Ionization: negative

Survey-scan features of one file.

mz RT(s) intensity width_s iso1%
126.928 550 5.1e0 5 -
125.871 550 2.9e1 10 -
145.932 550 1.5e1 8 -
170.834 550 1.4e1 6 -
501.136 550 9.1e0 4 -
216.851 550 8.3e0 3 -
153.867 550 6.1e0 5 -
177.842 550 4.1e0 7 -
134.890 551 1.6e1 8 -
447.138 551 4.1e0 4 -
102.948 552 2.7e1 23 -
173.872 552 1.0e1 4 -
197.806 552 1.6e1 5 -
161.862 552 1.5e1 8 -
146.941 553 1.4e1 5 -
134.987 553 1.1e1 5 -
486.096 553 4.1e0 5 -
215.868 554 7.1e0 4 -
127.867 555 1.9e1 6 -
134.895 555 1.8e1 6 -
160.844 555 1.8e1 5 -
236.098 555 1.7e1 5 -
114.936 555 1.4e1 3 -
187.856 556 7.1e0 4 -
101.923 556 4.3e0 5 -
205.847 557 6.1e0 6 -
520.054 557 1.2e1 12 -
118.991 557 9.1e0 9 -
101.938 557 6.1e0 8 -
129.871 557 5.3e0 5 -
104.927 557 4.1e0 4 -
141.870 558 8.1e0 6 -
118.929 558 8.1e0 7 -
170.829 558 1.5e1 10 -
134.989 559 1.2e1 6 -
114.939 559 1.4e1 6 -
531.081 560 2.9e1 6 -
174.875 560 9.5e0 5 -
127.867 561 2.0e1 4 -
221.155 561 9.1e0 4 -
207.836 562 1.2e1 4 -
162.983 562 1.1e1 4 -
187.850 562 7.1e0 4 -
125.927 563 1.9e1 9 -
339.201 563 1.2e1 7 -
200.851 563 8.1e0 2 -
100.932 564 2.1e1 3 -
236.099 564 1.3e1 3 -
168.990 564 9.1e0 3 -
405.271 564 8.1e0 5 -
151.873 564 5.1e0 3 -
173.871 564 1.4e1 5 -
134.984 565 1.1e1 10 -
112.986 565 8.5e0 4 -
135.897 565 8.1e0 5 -
218.868 566 1.0e1 2 -
122.893 566 8.1e0 8 -
129.862 566 5.2e0 6 -
174.824 567 1.1e1 4 -
168.834 567 1.0e1 6 -
200.873 567 4.1e0 4 -
225.894 567 3.0e0 3 -
128.921 567 2.0e0 4 -
530.059 567 6.1e0 3 -
368.973 568 3.9e1 18 -
168.985 568 8.1e0 7 -
126.881 568 7.1e0 4 -
205.836 568 1.0e1 5 -
196.867 568 2.0e0 4 -
221.141 569 8.1e0 6 -
201.802 569 3.0e0 5 -
532.726 569 2.0e0 4 -
199.797 570 1.2e1 5 -
143.864 570 9.8e0 3 -
144.921 570 1.2e1 3 -
123.907 570 7.0e0 5 -
186.871 570 3.0e0 4 -
129.868 571 3.0e0 6 -
127.869 571 2.6e1 12 -
141.861 571 9.2e0 3 -
167.872 571 3.0e0 6 -
177.841 572 7.1e0 6 -
155.871 572 5.1e0 2 -
100.931 572 2.2e1 6 -
206.969 572 1.5e1 12 -
120.905 572 3.0e0 5 -
339.202 573 1.1e1 4 -
163.844 573 7.4e0 6 -
113.923 573 4.7e0 7 -
1094.414 573 3.0e0 6 -
678.627 573 2.0e0 5 -
129.875 573 5.1e0 4 -
580.659 574 2.0e0 5 -
134.895 574 2.0e1 5 -
128.929 574 4.4e0 7 -
160.839 575 2.2e1 8 -
145.930 575 1.1e1 7 -
118.006 575 2.0e0 4 -
405.260 575 1.4e1 8 -
165.863 575 4.4e0 4 -
